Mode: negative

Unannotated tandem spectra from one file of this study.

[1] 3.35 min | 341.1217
+++ (above 50% of base peak): m/z 341.1223

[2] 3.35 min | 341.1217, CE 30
+++ (above 50% of base peak): m/z 193.0841; 341.1212
++ (10-50%): m/z 72.8796; 96.8577; 123.0416; 151.0734; 233.0802; 251.0904

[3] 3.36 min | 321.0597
+++ (above 50% of base peak): m/z 321.0597

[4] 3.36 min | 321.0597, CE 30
+++ (above 50% of base peak): m/z 159.0268
++ (10-50%): m/z 72.4398; 96.8613

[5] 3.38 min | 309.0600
+++ (above 50% of base peak): m/z 309.0602

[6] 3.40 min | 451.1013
+++ (above 50% of base peak): m/z 451.1020
+ (below 10%): m/z 450.1007

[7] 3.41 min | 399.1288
+++ (above 50% of base peak): m/z 399.1288

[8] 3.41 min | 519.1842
+++ (above 50% of base peak): m/z 399.1288
++ (10-50%): m/z 400.1305
+ (below 10%): m/z 519.1843

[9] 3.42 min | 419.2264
+++ (above 50% of base peak): m/z 419.2270

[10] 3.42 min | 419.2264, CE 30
+++ (above 50% of base peak): m/z 72.2990; 96.8566; 96.8634

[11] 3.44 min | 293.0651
+++ (above 50% of base peak): m/z 293.0654
++ (10-50%): m/z 129.0161; 147.0269
+ (below 10%): m/z 130.0196; 133.0108; 142.0381; 143.0332; 148.0305; 289.0704

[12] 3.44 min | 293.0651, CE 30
+++ (above 50% of base peak): m/z 96.8597; 129.0158; 147.0270
++ (10-50%): m/z 163.0369

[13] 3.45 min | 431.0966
+++ (above 50% of base peak): m/z 431.0972
+ (below 10%): m/z 193.0838

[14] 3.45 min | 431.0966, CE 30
+++ (above 50% of base peak): m/z 96.8621; 268.0366; 431.0947
++ (10-50%): m/z 72.2183

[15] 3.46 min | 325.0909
+++ (above 50% of base peak): m/z 325.0909

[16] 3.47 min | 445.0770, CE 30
+++ (above 50% of base peak): m/z 269.0439

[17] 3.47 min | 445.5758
+++ (above 50% of base peak): m/z 325.0909
++ (10-50%): m/z 269.0423; 326.0938

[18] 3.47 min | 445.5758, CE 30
+++ (above 50% of base peak): m/z 269.0438
++ (10-50%): m/z 85.0269; 113.0216
+ (below 10%): m/z 59.0116; 71.0114; 95.0110; 99.0059; 175.0215

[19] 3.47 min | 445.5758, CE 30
+++ (above 50% of base peak): m/z 269.0435
++ (10-50%): m/z 85.0268; 113.0215
+ (below 10%): m/z 59.0115; 71.0115; 95.0109; 99.0062; 175.0213

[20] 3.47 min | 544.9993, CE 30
+++ (above 50% of base peak): m/z 116.9255
++ (10-50%): m/z 99.9234; 115.9178

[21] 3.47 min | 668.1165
+++ (above 50% of base peak): m/z 445.0770
++ (10-50%): m/z 446.0778; 668.1176

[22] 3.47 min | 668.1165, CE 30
+++ (above 50% of base peak): m/z 269.0428
++ (10-50%): m/z 96.8610; 113.0213; 445.0744

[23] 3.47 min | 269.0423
+++ (above 50% of base peak): m/z 269.0423

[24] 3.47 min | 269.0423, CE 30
+++ (above 50% of base peak): m/z 269.0433

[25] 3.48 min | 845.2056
+++ (above 50% of base peak): m/z 399.1278
++ (10-50%): m/z 845.2067
+ (below 10%): m/z 433.1111

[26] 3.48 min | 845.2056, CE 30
+++ (above 50% of base peak): m/z 72.4736; 96.8623; 269.0418

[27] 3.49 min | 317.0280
+++ (above 50% of base peak): m/z 317.0285

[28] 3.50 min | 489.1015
+++ (above 50% of base peak): m/z 487.1440; 489.1017

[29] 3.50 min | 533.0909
+++ (above 50% of base peak): m/z 533.0911

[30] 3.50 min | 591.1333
+++ (above 50% of base peak): m/z 591.1335

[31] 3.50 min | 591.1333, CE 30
+++ (above 50% of base peak): m/z 72.2752; 96.8571; 96.8637

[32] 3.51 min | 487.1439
+++ (above 50% of base peak): m/z 487.1440

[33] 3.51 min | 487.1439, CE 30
+++ (above 50% of base peak): m/z 72.3501; 96.8584; 152.0084; 487.1430

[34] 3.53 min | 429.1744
+++ (above 50% of base peak): m/z 429.1749

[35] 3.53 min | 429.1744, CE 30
+++ (above 50% of base peak): m/z 59.0118; 71.0114; 89.0219; 205.1202; 249.1116

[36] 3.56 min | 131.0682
+++ (above 50% of base peak): m/z 131.0683

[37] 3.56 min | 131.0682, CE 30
+++ (above 50% of base peak): m/z 85.0633; 96.8603

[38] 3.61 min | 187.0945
+++ (above 50% of base peak): m/z 187.0947

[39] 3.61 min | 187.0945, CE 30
+++ (above 50% of base peak): m/z 125.0939
++ (10-50%): m/z 187.0946
+ (below 10%): m/z 97.0633

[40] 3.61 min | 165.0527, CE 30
+++ (above 50% of base peak): m/z 147.0421
++ (10-50%): m/z 72.9905; 119.0472; 165.0527

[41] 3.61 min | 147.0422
+++ (above 50% of base peak): m/z 147.0423

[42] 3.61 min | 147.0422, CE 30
+++ (above 50% of base peak): m/z 72.7413; 96.8601

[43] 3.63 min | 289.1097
+++ (above 50% of base peak): m/z 289.1101

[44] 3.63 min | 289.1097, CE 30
+++ (above 50% of base peak): m/z 96.9574; 289.1090

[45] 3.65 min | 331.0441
+++ (above 50% of base peak): m/z 331.0441

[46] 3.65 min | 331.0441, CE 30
+++ (above 50% of base peak): m/z 316.0215; 331.0430

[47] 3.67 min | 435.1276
+++ (above 50% of base peak): m/z 435.1284

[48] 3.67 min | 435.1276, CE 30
+++ (above 50% of base peak): m/z 273.0746

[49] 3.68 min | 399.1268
+++ (above 50% of base peak): m/z 399.1268

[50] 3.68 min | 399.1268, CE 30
+++ (above 50% of base peak): m/z 219.0640

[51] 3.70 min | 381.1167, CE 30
+++ (above 50% of base peak): m/z 219.0636; 381.1146

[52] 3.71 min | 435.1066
+++ (above 50% of base peak): m/z 435.1071

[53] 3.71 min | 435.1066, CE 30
+++ (above 50% of base peak): m/z 341.0643; 435.1051
++ (10-50%): m/z 96.8596; 189.0162; 217.0109

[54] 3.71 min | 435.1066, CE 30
+++ (above 50% of base peak): m/z 341.0634; 435.1045

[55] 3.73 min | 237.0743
+++ (above 50% of base peak): m/z 237.0745

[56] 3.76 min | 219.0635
+++ (above 50% of base peak): m/z 219.0635

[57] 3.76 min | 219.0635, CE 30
+++ (above 50% of base peak): m/z 219.0638
++ (10-50%): m/z 204.0403
+ (below 10%): m/z 96.8600; 149.0215; 175.0728; 203.0312

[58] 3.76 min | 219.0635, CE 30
+++ (above 50% of base peak): m/z 219.0637
++ (10-50%): m/z 190.0245

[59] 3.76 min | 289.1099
+++ (above 50% of base peak): m/z 289.1102

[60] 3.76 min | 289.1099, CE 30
+++ (above 50% of base peak): m/z 96.9570; 289.1098
++ (10-50%): m/z 72.5024; 96.8621

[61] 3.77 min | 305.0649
+++ (above 50% of base peak): m/z 305.0651

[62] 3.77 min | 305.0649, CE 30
+++ (above 50% of base peak): m/z 159.0267

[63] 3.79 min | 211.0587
+++ (above 50% of base peak): m/z 211.0587

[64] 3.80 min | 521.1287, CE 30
+++ (above 50% of base peak): m/z 152.0086
++ (10-50%): m/z 96.8593; 121.0273; 399.0901; 521.1287

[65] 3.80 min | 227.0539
+++ (above 50% of base peak): m/z 227.0540
++ (10-50%): m/z 165.0523
+ (below 10%): m/z 166.0552

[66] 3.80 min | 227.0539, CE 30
+++ (above 50% of base peak): m/z 167.0320
++ (10-50%): m/z 83.0111; 85.0269; 95.0473; 123.0418; 165.0521; 210.0508
+ (below 10%): m/z 113.0579; 162.9957

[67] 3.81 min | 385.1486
+++ (above 50% of base peak): m/z 385.1487
++ (10-50%): m/z 165.0523
+ (below 10%): m/z 166.0552

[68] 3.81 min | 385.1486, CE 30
+++ (above 50% of base peak): m/z 179.1049; 385.1482
++ (10-50%): m/z 96.8605

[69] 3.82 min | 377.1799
+++ (above 50% of base peak): m/z 377.1799

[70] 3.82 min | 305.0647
+++ (above 50% of base peak): m/z 305.0650

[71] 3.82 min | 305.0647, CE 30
+++ (above 50% of base peak): m/z 159.0265
++ (10-50%): m/z 72.4949; 96.8588

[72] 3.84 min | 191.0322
+++ (above 50% of base peak): m/z 191.0324

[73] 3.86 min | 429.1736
+++ (above 50% of base peak): m/z 337.0914; 429.1736
++ (10-50%): m/z 338.0943

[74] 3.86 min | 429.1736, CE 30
+++ (above 50% of base peak): m/z 96.8600
++ (10-50%): m/z 72.3150
